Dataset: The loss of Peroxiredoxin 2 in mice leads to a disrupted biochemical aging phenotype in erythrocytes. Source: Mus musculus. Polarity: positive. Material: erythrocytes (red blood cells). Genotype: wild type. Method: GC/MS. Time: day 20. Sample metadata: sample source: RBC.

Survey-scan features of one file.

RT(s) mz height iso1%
214 156.2 1.1e6 -
214 101.1 1.1e6 -
214 64.6 9.3e5 9
214 84.1 9.1e5 -
214 141.3 7.3e5 -
214 128.1 6.7e5 -
214 116.1 6.7e5 -
214 173.2 5.5e5 19
214 69.1 5.3e5 -
214 130.2 4.9e5 -
214 68.1 4.4e5 -
214 99.2 4.3e5 -
214 54.1 4.1e5 -
214 115.1 4.0e5 -
214 87.1 3.9e5 -
214 85.1 3.4e5 -
214 140.5 2.9e5 -
218 105.1 2.7e5 7
219 75.0 8.5e5 -
219 86.2 4.0e5 -
220 72.0 4.2e6 -
220 87.1 3.3e6 5
220 58.1 2.7e6 -
220 74.1 6.5e5 -
220 71.1 3.8e5 -
220 55.1 3.7e5 -
221 73.0 5.2e6 -
221 130.1 3.9e6 12
221 158.1 8.0e5 8
221 59.1 7.1e5 -
221 116.0 4.5e5 -
222 281.1 2.0e6 -
222 282.1 6.8e5 -
222 191.1 2.9e5 -
222 283.2 2.8e5 32
222 86.1 2.2e6 -
222 58.1 3.6e5 -
223 205.1 3.7e5 -
223 73.0 5.7e6 -
223 221.1 4.5e6 27
